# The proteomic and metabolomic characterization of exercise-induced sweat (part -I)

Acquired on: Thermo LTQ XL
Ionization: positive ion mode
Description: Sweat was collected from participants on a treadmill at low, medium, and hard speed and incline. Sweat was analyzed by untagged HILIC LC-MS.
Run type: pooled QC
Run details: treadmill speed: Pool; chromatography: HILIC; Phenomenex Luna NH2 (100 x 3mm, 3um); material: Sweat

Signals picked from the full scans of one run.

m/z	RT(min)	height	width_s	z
154.074	6.44	3.2e6	2	-
130.050	6.44	1.5e5	2	-
136.063	6.45	1.6e5	1	-
72.081	6.46	1.4e5	3	-
86.096	6.47	1.4e5	4	-
124.086	6.49	1.4e5	1	-
156.077	6.50	6.7e6	4	1
110.071	6.50	1.8e5	4	-
165.088	6.52	2.7e6	4	-
90.055	6.55	2.2e5	18	-
86.096	6.57	1.5e5	10	-
186.874	6.58	1.6e5	1	-
134.045	6.58	5.7e5	2	-
139.055	6.58	4.4e5	2	-
75.100	6.62	1.8e5	9	-
90.091	6.64	1.7e5	21	-
139.118	6.67	1.8e5	4	-
124.086	6.67	1.6e5	2	-
73.076	6.67	1.5e5	1	-
249.109	6.68	1.7e5	2	-
72.081	6.69	1.5e5	13	-
195.122	6.73	2.2e5	15	-
87.091	6.75	2.3e5	9	-
90.055	6.77	1.6e5	9	-
72.081	6.78	1.6e5	5	-
86.096	6.78	1.4e5	4	-
186.871	6.79	1.8e5	1	-
139.119	6.79	1.6e5	3	-
75.100	6.80	1.8e5	11	-
205.081	6.80	2.2e5	2	-
124.087	6.81	1.7e5	9	-
235.093	6.83	2.5e5	2	-
86.096	6.83	1.7e5	5	-
90.091	6.86	2.1e5	6	-
186.878	6.90	1.7e5	2	-
90.055	6.93	2.0e5	12	-
186.876	6.94	1.4e5	1	-
90.091	6.96	1.9e5	3	-
72.080	7.00	1.6e5	12	-
139.119	7.00	1.5e5	4	-
86.096	7.01	1.4e5	4	-
186.883	7.10	1.7e5	2	-
90.091	7.11	1.8e5	6	-
90.055	7.11	1.4e5	2	-
86.096	7.12	1.9e5	4	-
186.879	7.16	1.9e5	3	-
86.096	7.16	1.6e5	4	-
186.866	7.16	1.8e5	3	-
90.091	7.16	1.4e5	1	-
139.119	7.17	1.7e5	1	-
90.055	7.18	1.8e5	5	-
186.881	7.18	1.9e5	1	-
124.086	7.18	1.6e5	1	-
359.239	7.20	2.4e5	2	-
79.989	7.20	7.8e5	59	-
185.127	7.21	6.6e6	3	-
175.119	7.21	6.4e6	3	1
249.045	7.21	1.2e6	3	-
184.122	7.22	2.5e5	2	-
124.087	7.24	1.4e5	4	-
90.091	7.26	2.1e5	14	-
186.877	7.30	1.8e5	3	-
124.087	7.31	1.5e5	2	-
154.124	7.35	1.8e5	3	-
155.127	7.36	6.0e6	2	-
130.086	7.36	3.3e5	3	-
147.113	7.36	3.6e6	2	1
137.103	7.36	5.0e5	2	-
133.097	7.42	7.7e6	3	1
115.086	7.42	1.3e6	3	-
116.070	7.42	1.0e6	3	-
285.119	7.42	2.6e5	3	-
70.065	7.43	1.9e5	6	-
86.096	7.48	1.7e5	14	-
186.877	7.48	1.5e5	1	-
186.858	7.49	1.8e5	2	-
72.081	7.54	1.4e5	3	-
186.875	7.54	1.9e5	2	-
186.871	7.66	1.8e5	1	-
72.080	7.70	1.5e5	3	-
139.118	7.72	1.4e5	2	-
87.091	7.73	2.1e5	25	-
186.873	7.78	1.5e5	1	-
86.096	7.79	2.2e5	2	-
87.091	7.79	1.9e5	9	-
90.091	7.79	1.7e5	5	-
186.875	7.81	1.9e5	2	-
90.091	7.85	1.7e5	4	-
72.081	7.87	1.4e5	3	-
124.087	7.88	1.4e5	3	-
86.096	7.90	1.8e5	5	-
86.096	7.92	2.1e5	3	-
90.091	7.98	2.0e5	4	-
90.091	8.01	1.5e5	2	-
186.890	8.02	1.6e5	3	-
90.091	8.05	1.9e5	13	-
116.070	8.06	2.7e5	3	-
86.096	8.14	1.5e5	9	-
153.033	8.15	3.2e5	11	-
152.036	8.16	2.7e5	7	-
151.035	8.17	2.3e6	11	-
86.096	8.17	1.8e5	3	-
87.091	8.18	2.5e5	33	-
110.008	8.22	3.2e5	11	-
72.080	8.22	1.6e5	1	-
115.086	8.26	1.8e5	4	-
116.070	8.27	2.0e5	3	-
72.080	8.29	1.4e5	2	-
74.096	8.30	3.8e6	291	-
124.087	8.30	1.4e5	3	-
116.070	8.32	2.0e5	8	-
110.008	8.32	1.4e5	2	-
75.100	8.34	1.9e5	27	-
90.091	8.38	1.5e5	3	-
73.076	8.39	1.4e5	3	-
115.086	8.40	1.6e5	3	-
86.096	8.48	2.1e5	12	-
72.081	8.48	1.8e5	4	-
116.070	8.49	2.3e5	2	-
75.100	8.51	2.2e5	8	-
90.091	8.53	1.6e5	9	-
116.070	8.53	1.8e5	2	-
105.042	8.54	5.0e5	38	-
115.086	8.58	1.5e5	2	-
72.080	8.60	1.5e5	4	-
83.060	8.62	1.4e5	1	-
72.081	8.63	1.8e5	1	-
186.869	8.66	1.9e5	4	-
90.091	8.68	1.6e5	2	-
116.070	8.69	1.9e5	6	-
87.091	8.71	2.5e5	15	-
86.096	8.75	1.8e5	10	-
75.100	8.79	1.6e5	9	-
75.100	8.84	1.9e5	3	-
116.070	8.87	1.9e5	4	-
86.096	8.87	1.6e5	5	-
186.873	8.88	2.0e5	1	-
90.091	8.89	1.4e5	3	-
186.866	8.90	2.4e5	2	-
72.081	8.91	1.4e5	3	-
186.871	8.95	1.8e5	1	-
186.876	8.98	2.0e5	1	-
90.091	9.04	1.4e5	1	-
186.879	9.05	2.3e5	2	-
72.080	9.05	1.8e5	8	-
90.055	9.06	4.2e5	4	-
116.070	9.06	3.8e5	5	-
166.086	9.08	1.9e5	2	-
195.122	9.09	3.1e5	10	-
75.100	9.09	1.9e5	24	-
186.852	9.12	1.7e5	1	-
90.091	9.14	1.5e5	4	-
86.096	9.16	2.1e5	19	-
72.080	9.20	1.4e5	2	-
90.091	9.22	1.6e5	3	-
186.868	9.24	2.5e5	1	-
72.081	9.25	1.6e5	3	-
186.887	9.25	2.1e5	1	-
86.096	9.25	2.1e5	8	-
87.091	9.26	2.3e5	11	-
83.061	9.36	1.5e5	2	-
186.865	9.37	2.3e5	2	-
87.092	9.40	2.0e5	3	-
87.092	9.45	1.6e5	1	-
86.096	9.48	1.8e5	6	-
186.868	9.49	2.0e5	2	-
75.100	9.51	2.2e5	13	-
83.060	9.52	1.4e5	1	-
90.090	9.53	1.5e5	1	-
87.091	9.56	2.0e5	11	-
86.096	9.56	1.7e5	5	-
88.075	9.58	5.0e5	251	-
72.080	9.59	1.7e5	1	-
73.076	9.66	1.6e5	2	-
87.091	9.67	1.6e5	3	-
86.096	9.71	1.7e5	4	-
75.100	9.73	2.1e5	7	-
87.091	9.73	1.6e5	2	-
186.870	9.80	1.9e5	2	-
86.096	9.82	1.4e5	1	-
75.100	9.82	1.4e5	1	-
86.096	9.86	1.4e5	2	-
86.096	9.90	1.8e5	3	-
75.100	9.91	1.8e5	7	-
186.882	9.99	2.2e5	2	-
87.091	10.02	1.7e5	1	-
186.877	10.02	2.4e5	1	-
87.091	10.04	1.5e5	2	-
186.875	10.06	2.3e5	1	-
75.100	10.07	1.6e5	5	-
86.096	10.07	1.7e5	8	-
102.127	10.09	1.5e5	1	-
116.070	10.14	2.5e5	10	-
87.091	10.19	1.6e5	2	-
186.874	10.22	2.1e5	1	-
90.091	10.22	1.9e5	2	-
116.070	10.23	2.2e5	5	-
87.091	10.23	1.6e5	2	-
186.878	10.26	2.1e5	1	-
186.864	10.27	2.3e5	2	-
116.071	10.34	1.7e5	3	-
86.096	10.36	1.7e5	3	-
86.096	10.41	1.7e5	1	-
195.122	10.41	2.4e5	5	-
116.070	10.42	1.8e5	2	-
195.123	10.45	1.9e5	1	-
86.096	10.54	1.8e5	2	-
116.070	10.55	1.9e5	5	-
75.100	10.55	1.5e5	3	-
195.122	10.57	2.5e5	9	-
100.112	10.59	9.9e5	188	-
86.096	10.59	2.6e5	14	-
186.862	10.59	2.3e5	1	-
115.086	10.61	4.0e5	5	-
186.867	10.62	2.3e5	1	-
72.081	10.62	2.0e5	4	-
61.039	10.62	3.1e5	9	-
116.070	10.64	3.1e5	4	-
195.122	10.67	2.2e5	2	-
167.012	10.69	7.2e6	16	-
213.018	10.69	4.2e5	8	-
171.991	10.69	3.3e5	10	-
102.034	10.69	2.3e5	3	-
185.023	10.69	1.8e5	3	-
125.986	10.69	2.6e6	14	-
90.526	10.69	2.3e5	2	-
87.091	10.69	1.7e5	1	-
168.016	10.71	4.3e5	11	-
186.879	10.71	2.0e5	1	-
139.119	10.72	1.3e6	3	-
124.100	10.72	6.6e5	3	-
186.872	10.73	2.1e5	2	-
255.944	10.74	5.8e5	10	-
116.070	10.75	5.6e5	7	-
90.526	10.75	2.6e5	4	-
81.520	10.75	2.3e5	2	-
94.062	10.76	2.6e5	5	-
90.055	10.78	1.9e6	6	-
122.084	10.78	2.5e5	2	-
186.871	10.78	2.1e5	1	-
84.959	10.78	2.7e5	4	-
115.086	10.82	2.4e5	2	-
90.525	10.83	1.8e5	1	-
195.122	10.83	1.6e5	3	-
171.005	10.84	2.3e5	1	-
83.060	10.86	1.4e5	4	-
124.100	10.87	1.9e5	2	-
255.945	10.87	2.7e5	2	-
195.122	10.88	1.8e5	3	-
115.086	10.90	5.5e5	2	-
255.943	10.91	2.1e5	1	-
61.039	10.91	5.3e5	3	-
74.060	10.95	2.9e5	28	-
72.080	10.95	2.3e5	6	-
90.055	10.95	2.9e6	7	-
132.102	10.95	2.2e6	4	-
139.119	10.95	1.9e6	4	-
118.086	10.95	1.5e6	6	-
124.100	10.95	9.9e5	3	-
94.062	10.95	4.6e5	6	-
166.086	10.95	3.0e5	7	-
116.070	10.96	9.0e5	3	-
92.110	10.96	1.7e5	2	-
83.060	10.99	1.8e5	2	-
70.065	10.99	1.7e5	2	-
86.096	11.00	3.5e5	8	-
168.016	11.02	1.5e5	1	-
122.084	11.02	3.9e5	6	-
76.039	11.02	6.3e5	4	-
195.123	11.03	2.0e5	3	-
213.018	11.04	1.4e5	2	-
61.039	11.04	1.6e5	1	-
186.865	11.05	1.9e5	2	-
186.895	11.07	2.1e5	2	-
83.060	11.12	1.6e5	2	-
73.076	11.13	1.5e5	1	-
115.086	11.14	2.7e5	2	-
186.877	11.15	2.2e5	1	-
83.060	11.16	1.7e5	2	-
74.060	11.18	2.6e5	13	-
115.086	11.19	3.6e5	1	-
186.889	11.20	2.4e5	1	-
186.872	11.22	2.1e5	1	-
72.080	11.23	1.5e5	1	-
166.086	11.24	1.7e5	2	-
74.060	11.25	2.0e5	6	-
171.149	11.27	1.4e5	1	-
61.039	11.28	3.0e5	17	-
72.081	11.29	1.7e5	2	-
166.086	11.29	1.7e5	2	-
124.100	11.33	3.8e5	11	-
72.080	11.34	2.3e5	1	-
186.871	11.34	2.1e5	2	-
86.096	11.37	2.6e5	18	-
115.086	11.38	1.4e5	2	-
186.884	11.38	2.2e5	1	-
83.060	11.39	2.0e5	6	-
186.856	11.45	2.4e5	3	-
61.039	11.48	2.5e5	3	-
115.086	11.52	2.5e5	1	-
195.123	11.53	1.7e5	1	-
171.149	11.54	1.6e5	2	-
74.060	11.56	2.0e5	8	-
61.039	11.57	2.2e5	4	-
115.086	11.59	3.0e5	1	-
186.868	11.59	2.1e5	2	-
125.986	11.60	2.7e5	2	-
61.039	11.60	3.3e5	3	-
122.086	11.63	2.1e5	1	-
166.086	11.64	1.9e5	2	-
72.081	11.67	1.9e5	3	-
74.060	11.72	1.9e5	3	-
186.873	11.72	2.4e5	1	-
72.081	11.72	2.0e5	2	-
61.039	11.73	2.9e5	4	-
124.100	11.74	4.0e5	11	-
166.086	11.78	2.4e5	3	-
70.065	11.78	1.6e5	1	-
72.081	11.79	1.9e5	1	-
74.060	11.79	2.9e5	3	-
118.086	11.84	1.2e6	26	-
133.105	11.85	1.7e5	1	-
186.871	11.85	2.1e5	2	-
195.122	11.85	1.8e5	3	-
72.081	11.86	2.1e5	4	-
86.096	11.87	4.1e5	7	-
90.055	11.87	3.5e6	13	-
139.119	11.87	8.3e5	15	-
132.102	11.88	2.5e6	12	-
116.070	11.88	1.7e6	10	-
166.086	11.89	6.7e5	6	-
122.084	11.89	4.6e5	10	-
150.058	11.89	4.0e5	5	-
133.105	11.89	2.1e5	1	-
94.062	11.90	5.1e5	7	-
167.012	11.90	1.9e5	2	-
83.060	11.91	2.2e5	11	-
133.104	11.92	1.6e5	1	-
91.052	11.93	1.4e5	2	-
76.039	11.93	1.1e6	13	-
120.065	11.93	3.9e5	2	-
70.065	11.94	2.2e5	5	-
70.065	11.97	2.0e5	3	-
186.856	11.98	2.4e5	2	-
72.080	12.00	1.4e5	3	-
83.060	12.01	2.0e5	2	-
124.100	12.03	1.7e5	3	-
60.057	12.03	5.2e5	148	-
70.065	12.04	2.1e5	2	-
120.066	12.08	2.1e5	2	-
83.060	12.08	1.7e5	1	-
150.058	12.10	2.0e5	1	-
186.866	12.13	2.2e5	1	-
195.122	12.18	1.5e5	2	-
166.086	12.22	2.5e5	2	-
70.065	12.22	2.1e5	8	-
83.060	12.26	1.4e5	1	-
195.122	12.26	1.8e5	3	-
86.096	12.28	2.0e5	5	-
70.065	12.28	1.5e5	1	-
166.086	12.29	1.9e5	4	-
139.119	12.31	1.6e5	2	-
195.122	12.32	1.8e5	4	-
70.065	12.32	1.8e5	2	-
139.119	12.36	1.7e5	3	-
76.039	12.41	2.7e5	3	-
87.092	12.42	1.4e5	1	-
70.065	12.43	2.4e5	6	-
186.867	12.46	2.1e5	3	-
122.084	12.46	1.8e5	1	-
87.091	12.48	1.5e5	3	-
76.039	12.49	1.9e5	9	-
122.085	12.49	1.4e5	2	-
86.096	12.53	2.1e5	3	-
70.065	12.55	1.8e5	5	-
122.085	12.55	1.5e5	2	-
139.118	12.55	1.4e5	1	-
186.863	12.57	2.1e5	2	-
75.100	12.57	1.5e5	3	-
79.989	12.61	2.3e5	2	-
105.042	12.61	2.1e5	13	-
70.065	12.61	1.8e5	2	-
90.091	12.61	1.5e5	1	-
122.084	12.62	1.8e5	2	-
74.060	12.63	3.2e5	15	-
79.989	12.65	1.8e5	4	-
87.091	12.65	1.7e5	1	-
76.039	12.66	2.2e5	5	-
86.096	12.67	2.1e5	8	-
73.076	12.67	1.5e5	2	-
139.118	12.67	1.4e5	1	-
186.860	12.68	2.1e5	1	-
75.099	12.69	1.8e5	2	-
90.091	12.69	1.6e5	3	-
87.091	12.71	1.7e5	1	-
195.122	12.72	3.2e5	17	-
70.065	12.77	2.0e5	2	-
79.989	12.78	1.8e5	4	-
70.065	12.81	1.9e5	2	-
102.127	12.81	1.5e5	1	-
